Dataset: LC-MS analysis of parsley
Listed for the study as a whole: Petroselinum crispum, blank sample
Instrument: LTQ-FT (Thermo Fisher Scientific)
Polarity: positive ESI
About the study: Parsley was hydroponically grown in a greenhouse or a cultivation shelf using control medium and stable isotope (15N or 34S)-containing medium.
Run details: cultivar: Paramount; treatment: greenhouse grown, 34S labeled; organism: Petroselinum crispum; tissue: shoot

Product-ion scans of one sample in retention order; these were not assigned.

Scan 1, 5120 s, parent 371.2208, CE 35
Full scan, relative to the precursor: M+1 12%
strong (>30%): 355.2283 354.1597
medium (5-30%): 356.9525 341.0915 284.0880 205.1649 313.1662 271.1518 338.1902 349.9085 326.8076 337.2721 120.8471 277.0717

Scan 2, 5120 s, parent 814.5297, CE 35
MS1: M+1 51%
strong (>30%): 797.4898 463.1721 523.3514
medium (5-30%): 493.2032 479.2766 765.4342 657.4119 721.7462 555.3492 771.2490 608.9666 727.9153 627.7175 779.3387

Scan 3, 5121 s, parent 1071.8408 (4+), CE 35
strong (>30%): 1234.9700 908.5490 1292.1726 1292.8619
medium (5-30%): 1258.9451 1210.7382 1235.7283 843.7451 1033.5864 1249.2246 1107.9417 949.2430 844.3972 1687.5848

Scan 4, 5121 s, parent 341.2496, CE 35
strong (>30%): 323.3120
medium (5-30%): 243.0519 217.0937 231.1375 151.0637 285.1572 191.1114 257.2993 247.2976 203.0517 189.0746 322.6965 245.2027 229.1235

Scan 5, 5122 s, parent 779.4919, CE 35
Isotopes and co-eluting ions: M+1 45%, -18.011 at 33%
strong (>30%): 761.2717 505.3127 743.3836
medium (5-30%): 416.7840 605.4649 331.2339 689.4509 719.5759 667.1999 293.2549 623.2057 481.5115 649.5530 642.8734

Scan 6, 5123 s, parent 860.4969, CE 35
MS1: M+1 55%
strong (>30%): 501.3775
medium (5-30%): 645.2376 842.4002 662.7606 813.9357 483.4258
weak (<5%): 519.6306 760.5110

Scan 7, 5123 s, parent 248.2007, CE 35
strong (>30%): 121.9669 104.9300

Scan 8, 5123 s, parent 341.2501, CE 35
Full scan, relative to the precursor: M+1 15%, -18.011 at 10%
strong (>30%): 323.1961
medium (5-30%): 243.1232 217.1285 151.1022 191.0700 203.0289 231.1934 247.2921 120.9882 245.1948 285.1369 257.1925 134.9451 271.1603

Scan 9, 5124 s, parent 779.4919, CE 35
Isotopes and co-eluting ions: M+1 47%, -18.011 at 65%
strong (>30%): 761.2487 761.9328 471.2901
medium (5-30%): 461.2602 455.0996 549.2587 473.0839 661.4295 527.4713 317.3267 621.7825 718.1437 545.4505 361.2606

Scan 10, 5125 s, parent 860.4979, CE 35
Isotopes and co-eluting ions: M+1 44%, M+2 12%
strong (>30%): 501.3448 645.4261
medium (5-30%): 663.2833 483.3087 551.5893 824.7173 814.2009 520.1575 533.4318 409.4828
weak (<5%): 801.4459 481.0559 459.4382 775.6098

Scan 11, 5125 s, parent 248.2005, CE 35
strong (>30%): 121.9870 104.9344

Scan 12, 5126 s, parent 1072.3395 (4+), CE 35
strong (>30%): 1234.8960 908.5482 1292.5668 1259.3964 1236.0054 844.3370 1321.8976
medium (5-30%): 909.5421 899.9919 964.4811 409.2904 1171.1631 820.9996 778.8077

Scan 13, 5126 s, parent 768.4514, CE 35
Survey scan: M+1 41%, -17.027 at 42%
strong (>30%): 750.4631 571.7242 391.1182 488.4044 472.2974 464.5117 732.3882 373.4470 710.6998
medium (5-30%): 388.0507 686.4518 402.3923 643.1366 724.7308

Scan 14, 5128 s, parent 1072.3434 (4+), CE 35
strong (>30%): 1234.6323 1235.2799 1292.6888 909.0375 908.3386 1259.5007 1236.1393
medium (5-30%): 843.2949 409.3558 778.7499 508.2820 845.1768 729.4288 1502.7473

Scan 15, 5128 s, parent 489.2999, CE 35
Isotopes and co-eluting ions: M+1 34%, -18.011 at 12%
strong (>30%): 471.3091 415.2346
medium (5-30%): 443.2303 295.2163 251.1916 201.1670 267.2236 329.1707 421.2864 235.9981 373.3178 457.2723 401.3188 189.1446

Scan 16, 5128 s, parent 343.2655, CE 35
strong (>30%): 325.2656
medium (5-30%): 177.0893 245.1040 307.2079 221.2099 162.9987 263.2533 287.2892
weak (<5%): 227.2177

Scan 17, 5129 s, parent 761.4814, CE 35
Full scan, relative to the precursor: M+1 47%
strong (>30%): 549.2772 453.2877
medium (5-30%): 550.4899 599.3726 743.3127 454.1855 452.2059 581.4866
weak (<5%): 307.1021

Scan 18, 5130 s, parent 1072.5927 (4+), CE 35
strong (>30%): 908.6641 1234.8904 909.4915 1292.7495 1235.7759
medium (5-30%): 409.3755 1259.3993 844.4354 1321.4716 1107.4396 508.4183 845.4452 778.7520 843.5002

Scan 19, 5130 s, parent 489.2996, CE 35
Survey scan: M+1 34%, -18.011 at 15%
strong (>30%): 471.2834
medium (5-30%): 329.1995 448.2830 295.1731 472.2779 480.9443 453.3100 387.3452 393.3702 442.9999 251.1899 391.1918 235.9496 412.2610

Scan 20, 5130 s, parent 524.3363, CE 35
strong (>30%): 506.4553 507.2892
medium (5-30%): 282.3254 466.5576 360.4378 403.1613 489.3499 228.1625 394.2580 480.9871 295.1099 283.1682 391.4193 277.3299

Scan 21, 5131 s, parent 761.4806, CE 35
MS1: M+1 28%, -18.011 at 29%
strong (>30%): 453.3066 549.2898
medium (5-30%): 599.3162 454.3270 550.3118 331.3355 743.2004 581.4772 394.9791 563.5649
weak (<5%): 621.5739 365.3241

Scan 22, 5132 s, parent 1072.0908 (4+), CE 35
strong (>30%): 1234.7572 908.7043 1235.7443 1292.9189 1259.9292
medium (5-30%): 844.9886 409.4849 909.5868 1365.3188 1301.0731 1499.0719 1248.7607 1236.5317 1961.8636

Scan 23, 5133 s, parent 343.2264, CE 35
strong (>30%): 325.2736
medium (5-30%): 221.1382 244.9498 177.1161 263.2086 307.3516 163.1081 145.0091
weak (<5%): 243.2866 191.1129 134.8368 315.3281 227.1631 287.3313

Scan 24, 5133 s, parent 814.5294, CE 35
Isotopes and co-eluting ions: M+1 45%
strong (>30%): 798.6619 410.1395 654.3781 767.7897 337.2309 701.5912 626.2001 652.2303 780.5220 691.9270 723.7443 684.5120 521.3580 522.3587

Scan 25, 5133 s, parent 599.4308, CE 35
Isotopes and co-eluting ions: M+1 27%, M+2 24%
strong (>30%): 581.4886
medium (5-30%): 525.4992 307.2149 349.1982 507.4770 387.2872 489.3727 419.2116 311.3535 518.4592
weak (<5%): 377.3956 413.3438 563.4307 221.2009

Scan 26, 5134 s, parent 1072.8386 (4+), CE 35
strong (>30%): 1235.1404 1293.1216 909.1443 909.8387
medium (5-30%): 1259.9961 845.4231 1234.5129 409.3240 908.3502 1236.0889 842.8942 910.6456 1322.1151 1294.1055

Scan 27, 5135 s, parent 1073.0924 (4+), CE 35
strong (>30%): 1234.9938 1293.1425 909.6923 1235.8499 1260.3217 845.5228
medium (5-30%): 908.5756 910.4285 1322.6075 1236.6760 409.2294 508.3215 779.1273 1301.0836

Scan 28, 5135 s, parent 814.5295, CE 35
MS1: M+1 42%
strong (>30%): 654.1353 798.3761 797.7415 724.7834 658.4163 504.7723 717.6352
medium (5-30%): 365.2754 393.4102 719.7756 727.4797 734.7742 568.3666 743.5888

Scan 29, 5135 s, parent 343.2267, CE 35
strong (>30%): 325.0777
medium (5-30%): 221.0977 263.1467 245.0926 177.1039 307.1919
weak (<5%): 209.0840 163.1042 287.1035

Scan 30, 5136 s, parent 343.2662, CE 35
strong (>30%): 325.2877
medium (5-30%): 221.1536 245.0226 287.2462 263.2236 307.1873 177.0156 314.3369 163.0416 145.1228
weak (<5%): 134.9444 259.1092

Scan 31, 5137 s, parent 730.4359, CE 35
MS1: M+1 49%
strong (>30%): 533.3600 712.4069
medium (5-30%): 681.9739 568.5506 217.1506 515.0805 387.3989 301.2221 339.2527 515.7125 497.2692 697.3502 679.1038 441.3566

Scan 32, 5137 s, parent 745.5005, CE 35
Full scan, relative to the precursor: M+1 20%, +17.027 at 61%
strong (>30%): 728.6321 517.4481 700.0588 499.3328 710.1743 545.4311 613.0798 705.0838 414.7322
medium (5-30%): 310.9042 253.2488 354.4252 430.2235 664.2972

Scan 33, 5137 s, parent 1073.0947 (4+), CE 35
strong (>30%): 909.6842 1234.8138 1235.6122 1293.3044 409.2006 908.6598 1260.2693 1236.2419
medium (5-30%): 1236.8523 1322.6510 1293.9512 1321.2758 508.3254 843.3579

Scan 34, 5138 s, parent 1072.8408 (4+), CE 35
strong (>30%): 1235.0554 1292.9812 1235.9355 909.5045
medium (5-30%): 908.8334 845.2611 409.3202 1322.0741 1301.3706 1260.5376 508.3163 910.1349 842.9763 1259.7482

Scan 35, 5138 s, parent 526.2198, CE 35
strong (>30%): 508.2851 509.3859 406.1578
medium (5-30%): 490.4313 438.1405 466.2972 437.2391 423.0632 314.2541 350.2753 452.6630 355.2516 497.9376 463.3528

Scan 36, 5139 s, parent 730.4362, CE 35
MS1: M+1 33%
strong (>30%): 533.3436 515.5504
medium (5-30%): 694.7369 445.4869 713.4178 545.5432 490.5861 627.6779 253.0540 645.2925 517.9594 499.5655 682.6445 272.9688

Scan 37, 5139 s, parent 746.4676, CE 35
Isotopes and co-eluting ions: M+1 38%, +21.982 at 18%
strong (>30%): 517.2272 728.6159 595.5104 522.5120 487.6938
medium (5-30%): 699.9908 675.2677 661.0071 542.4720 634.7725 363.2144 567.6252 576.9097 553.4908

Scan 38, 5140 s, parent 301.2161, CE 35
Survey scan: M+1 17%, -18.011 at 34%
strong (>30%): 286.1112 283.1112 269.1894 233.0352
medium (5-30%): 255.1615 259.1361 241.2950 287.1830 160.9984 133.0484 170.8691 173.1368 191.0384 187.0291

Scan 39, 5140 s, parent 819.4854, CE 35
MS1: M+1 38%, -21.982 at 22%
strong (>30%): 491.3007 569.3389
medium (5-30%): 351.3624 749.5096 663.4250
weak (<5%): 801.3893 492.4142

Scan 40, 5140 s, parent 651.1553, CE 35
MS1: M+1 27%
strong (>30%): 271.1152 520.1390 272.1839 519.1010
medium (5-30%): 634.4196 565.8715 633.4041
weak (<5%): 434.0585

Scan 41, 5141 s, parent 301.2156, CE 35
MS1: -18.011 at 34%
strong (>30%): 283.2725 286.0247 233.0438 269.1501
medium (5-30%): 286.9716 265.2240 243.1988 161.0404 227.1288 273.2115 255.2727 241.2900 133.1293 213.1131

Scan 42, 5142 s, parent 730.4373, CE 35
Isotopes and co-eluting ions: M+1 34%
strong (>30%): 534.3075
medium (5-30%): 713.3752 696.1638 533.1585 650.2146 423.3016 453.2402 664.8460 579.1033 601.0546 295.6832 489.5294 549.4151 678.1403

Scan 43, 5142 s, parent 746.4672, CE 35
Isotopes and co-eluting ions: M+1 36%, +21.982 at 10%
strong (>30%): 729.5590 535.5873 655.7629 616.6179 239.2315 453.0901 546.2976 613.4426 694.2231 727.1525 518.2622 539.3303 532.3871 712.1198

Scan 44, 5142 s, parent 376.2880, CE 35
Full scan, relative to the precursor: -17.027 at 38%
strong (>30%): 359.1993 357.6564 358.4386 334.2462
medium (5-30%): 320.0909 180.0613 305.0758 244.1253 341.1121 367.1802 133.0339 164.9276 188.2136 160.9445

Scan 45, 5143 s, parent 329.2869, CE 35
strong (>30%): 311.1674
medium (5-30%): 252.8061 250.9632 283.2694 255.2180 270.2235 269.1934 297.3209 293.3052
weak (<5%): 288.0344 229.0981

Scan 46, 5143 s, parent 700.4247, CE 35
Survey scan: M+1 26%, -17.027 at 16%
strong (>30%): 503.3831 485.5140 393.4133 611.3746 664.3332 665.4557 647.3276
medium (5-30%): 682.3239 628.9996 375.6533 411.1417 641.5394 363.2954 500.1487

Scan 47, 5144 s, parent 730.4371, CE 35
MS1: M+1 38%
strong (>30%): 533.3331 534.4898 527.4081 696.1511 500.3826 713.1795 671.0270 367.2192
medium (5-30%): 465.3890 694.3049 575.5989 678.4144 611.4826 590.2977

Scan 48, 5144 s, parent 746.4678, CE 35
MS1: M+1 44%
strong (>30%): 729.2656 535.5354 517.2552 713.9468 453.3350 615.2381
medium (5-30%): 604.5869 500.4406 549.5430 313.2584 701.1314 601.3950 698.3016 518.3177

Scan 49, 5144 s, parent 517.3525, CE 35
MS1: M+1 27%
strong (>30%): 499.3412
medium (5-30%): 425.3708 407.3022 273.3349 481.4506 443.4551

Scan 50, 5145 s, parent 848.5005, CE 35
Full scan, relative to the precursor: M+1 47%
strong (>30%): 816.2343 489.3013
medium (5-30%): 633.3687 654.2101 686.3233 830.3499 816.8676 615.1086 767.4019 831.4631 812.0795 828.9759 718.1918 746.4712

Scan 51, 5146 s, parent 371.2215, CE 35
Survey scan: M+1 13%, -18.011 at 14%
strong (>30%): 353.1454
medium (5-30%): 165.0045 354.7550 283.2444 335.3034 355.4037 221.2031 325.1847 231.2184
weak (<5%): 177.0511

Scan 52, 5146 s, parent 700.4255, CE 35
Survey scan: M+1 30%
strong (>30%): 503.3480 485.5009 647.4313 682.5881 665.3511 307.2579
medium (5-30%): 467.2781 491.3118 629.1173 538.7368 520.8713 396.4554 603.6104 431.4236

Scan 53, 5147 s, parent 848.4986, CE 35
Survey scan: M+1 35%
strong (>30%): 816.2687
medium (5-30%): 633.3857 489.4303 812.6911 714.3602 651.7430 565.7556 759.5292 596.5146 507.4543
weak (<5%): 686.5656 512.0792 580.2835 397.3945

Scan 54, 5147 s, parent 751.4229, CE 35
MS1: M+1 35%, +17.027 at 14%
strong (>30%): 491.2928 501.3821
medium (5-30%): 283.2027 492.3232

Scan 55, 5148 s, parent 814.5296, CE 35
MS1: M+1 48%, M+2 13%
strong (>30%): 796.4480 652.1915
medium (5-30%): 522.2390 427.3741 768.3967 403.1935 501.2360 606.0198 754.0981 739.3377 523.1660 683.6779 755.4897 746.6253

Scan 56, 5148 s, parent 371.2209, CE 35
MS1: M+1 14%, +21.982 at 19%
strong (>30%): 353.3256 352.7122
medium (5-30%): 165.0255 297.2913 191.1302 335.2578 205.0468 311.0677 221.0199 327.3003 183.1433 133.0473 279.0710 354.8661

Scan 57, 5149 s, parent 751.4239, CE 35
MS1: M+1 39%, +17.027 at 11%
strong (>30%): 491.2585 501.2416
medium (5-30%): 492.3706
weak (<5%): 283.1906

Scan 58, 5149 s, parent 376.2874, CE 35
strong (>30%): 358.2703 358.9076 341.3476 209.1015 348.3510
medium (5-30%): 156.2057 357.3007 334.0205 223.2200 183.0295 152.9788 308.9591 305.1516 204.9896

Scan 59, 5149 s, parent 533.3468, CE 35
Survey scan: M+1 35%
strong (>30%): 515.2994
medium (5-30%): 399.3383 403.2791 181.1182 345.1267 515.9573 415.7258 270.8874 497.5824 237.1104 247.1405 282.2444 177.2120 475.3013

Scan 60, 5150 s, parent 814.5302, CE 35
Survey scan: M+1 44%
strong (>30%): 515.4236 303.3040 714.6089 652.2651 522.1450 797.6046 501.0738 519.0436 721.8425 581.4779 739.8734 693.3109 796.2038 783.3193

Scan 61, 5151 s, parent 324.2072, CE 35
strong (>30%): 268.1530

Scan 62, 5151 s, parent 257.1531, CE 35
strong (>30%): 172.0050 239.0520 131.0167 169.1178 141.0309 159.0580 145.1453 187.0610 173.1199 155.1315 104.9372 117.0428 161.0538
medium (5-30%): 183.0842

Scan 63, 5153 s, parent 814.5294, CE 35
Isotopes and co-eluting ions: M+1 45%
strong (>30%): 797.3448 362.3248 757.5416
medium (5-30%): 655.6143 337.2438 753.9335 630.9787 287.3453 743.5598 653.4243 290.0078 477.0023 727.9827 779.4223

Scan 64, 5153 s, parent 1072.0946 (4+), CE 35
strong (>30%): 1235.3210 1234.6311 778.6129 908.4652 1292.5594
medium (5-30%): 1216.0791 409.3356 1448.8231 753.1617 599.6426 834.3889 1660.8346 844.1169 1259.5752

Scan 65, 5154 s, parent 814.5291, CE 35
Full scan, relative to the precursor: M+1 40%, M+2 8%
strong (>30%): 537.1311 797.4589 739.5186 713.3262 533.4617 798.6468 421.2781 583.0081 613.7622 451.9810
medium (5-30%): 637.2929 715.5877 595.4371 429.6723

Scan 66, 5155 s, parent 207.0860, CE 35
strong (>30%): 176.0402
medium (5-30%): 175.1841 192.0903 177.0330 179.0901 151.1282

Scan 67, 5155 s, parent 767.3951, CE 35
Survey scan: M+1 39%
strong (>30%): 507.2745 517.1432 749.5012
medium (5-30%): 520.3039 721.6310 707.1890 675.3839 499.3028 531.0056 637.1425 429.3492 559.1812 748.3343 434.8870

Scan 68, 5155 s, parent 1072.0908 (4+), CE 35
strong (>30%): 1292.0858 908.5020 1235.4172 1321.1630 1234.6163 1225.8235
medium (5-30%): 1414.1658 508.2080 1660.5050 778.8994 1074.3445 697.4511 1101.2166 1259.5676

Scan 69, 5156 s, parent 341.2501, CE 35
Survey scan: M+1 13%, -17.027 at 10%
strong (>30%): 323.2187
medium (5-30%): 247.2285 121.0107
weak (<5%): 243.2227 135.0314

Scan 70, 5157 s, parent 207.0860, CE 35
strong (>30%): 176.0164
medium (5-30%): 175.2209 192.0427 177.0453 179.0072 150.9875

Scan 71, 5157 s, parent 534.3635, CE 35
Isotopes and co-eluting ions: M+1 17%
strong (>30%): 516.3943 262.1549
medium (5-30%): 499.2655 184.0808 473.1647 355.0891 446.1251 342.3519 359.2402 467.1677 265.1916 517.3221 263.2517 159.8673

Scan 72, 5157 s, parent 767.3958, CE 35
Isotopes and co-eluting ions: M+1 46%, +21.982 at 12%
strong (>30%): 507.1686 749.4996 517.4078 721.4876 292.9180 331.3336 733.7256 635.2375 748.4423 493.5079
medium (5-30%): 505.2764 429.4555 737.5531 731.4504

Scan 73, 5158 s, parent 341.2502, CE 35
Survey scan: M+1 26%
strong (>30%): 323.1921
medium (5-30%): 247.2800 243.1774
weak (<5%): 135.0263

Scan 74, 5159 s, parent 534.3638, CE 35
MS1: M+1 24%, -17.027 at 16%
strong (>30%): 516.4728 473.1500
medium (5-30%): 492.6896 354.9397 498.9163 409.3541 184.1321 519.7306 466.8828 445.3196 502.4056 252.1040 517.4604 499.7066

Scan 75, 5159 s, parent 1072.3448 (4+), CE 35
strong (>30%): 908.7832 1234.6620 1292.3461 1235.5139
medium (5-30%): 1259.7278 909.5220 508.5567 1538.1895 409.2343 843.2631 1321.6095 786.5635 1300.7156 968.2130

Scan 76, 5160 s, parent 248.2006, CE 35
strong (>30%): 121.9601 105.0168

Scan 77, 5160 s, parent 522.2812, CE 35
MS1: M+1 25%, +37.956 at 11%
strong (>30%): 337.3741
medium (5-30%): 504.3660 503.4274

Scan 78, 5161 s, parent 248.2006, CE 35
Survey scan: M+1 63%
strong (>30%): 121.9663 104.9787

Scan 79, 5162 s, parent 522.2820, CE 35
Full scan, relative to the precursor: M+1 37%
strong (>30%): 337.3201
medium (5-30%): 504.2608

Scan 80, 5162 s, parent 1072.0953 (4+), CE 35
strong (>30%): 1234.7842 1292.5526 908.6414 1235.9026
medium (5-30%): 844.4589 1259.7086 409.2538 909.5349 1025.3931 1321.8196 1300.3578 851.8632 508.3958 665.2402

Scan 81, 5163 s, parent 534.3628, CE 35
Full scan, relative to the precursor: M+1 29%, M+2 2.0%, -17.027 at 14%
strong (>30%): 517.2462 474.2771 354.3976 475.4698 450.1696
medium (5-30%): 355.1521 500.5228 225.1759 189.1411 387.0450 281.3065 403.0759 433.3608 489.5815

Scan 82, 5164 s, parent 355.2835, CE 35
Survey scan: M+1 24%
strong (>30%): 337.3340 263.2360 245.1700
medium (5-30%): 149.0171 314.2291 257.0554 267.0853 332.0453 255.0850 265.3282 313.2581 281.1669 319.2463
weak (<5%): 191.1670

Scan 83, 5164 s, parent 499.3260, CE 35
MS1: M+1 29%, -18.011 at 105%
strong (>30%): 337.2747 481.2389 445.4111 463.4112
medium (5-30%): 353.3091 263.3128 371.3093 389.4245 407.3355 245.1500 335.1942 425.3507 443.3910 343.2996

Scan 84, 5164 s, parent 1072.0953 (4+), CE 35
strong (>30%): 1234.8350 908.7339 1292.8057 1235.7535 909.4600
medium (5-30%): 844.2083 1259.9512 409.1262 910.1812 1300.9003 1321.9111 1248.9226 845.3867 1364.9025

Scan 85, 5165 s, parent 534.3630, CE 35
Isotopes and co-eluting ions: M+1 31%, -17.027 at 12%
strong (>30%): 517.3709
medium (5-30%): 491.2479 475.2877 499.3194 470.4011 435.2808 256.9609 516.3839 408.9622 477.2400 437.1382 377.2740 479.5505 279.1959

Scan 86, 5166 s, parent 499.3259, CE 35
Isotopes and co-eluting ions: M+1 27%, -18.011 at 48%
strong (>30%): 337.2757 481.3432 463.2979
medium (5-30%): 445.3884 371.3116 353.2762 263.2760 245.2319 407.3514 427.4312 389.4394 335.2771 319.3920 183.0042

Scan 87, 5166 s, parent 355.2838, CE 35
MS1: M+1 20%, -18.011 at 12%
strong (>30%): 337.3260 263.1366
medium (5-30%): 245.1967 149.0756 314.3176 280.9849 319.2820 267.0685 327.3369 257.1259 265.1619 331.2755
weak (<5%): 205.1601

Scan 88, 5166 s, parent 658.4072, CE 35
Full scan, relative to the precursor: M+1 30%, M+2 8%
strong (>30%): 517.3080 640.4323
medium (5-30%): 337.3557 615.2318 306.3426 431.4097

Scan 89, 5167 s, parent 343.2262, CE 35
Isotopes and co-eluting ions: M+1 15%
strong (>30%): 325.3535 221.0683
medium (5-30%): 263.1151 162.9826 287.1574 307.1560 209.1377 145.0490 164.9639 245.2394 203.2531 191.1997 135.1065 269.2796

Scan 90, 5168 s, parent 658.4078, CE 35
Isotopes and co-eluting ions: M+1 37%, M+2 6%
strong (>30%): 517.4190 640.4511
medium (5-30%): 337.3721 615.3143 306.3021 431.4502

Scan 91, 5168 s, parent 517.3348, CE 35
strong (>30%): 499.4399
medium (5-30%): 407.3431 425.2880 443.3839 481.3928 273.2226
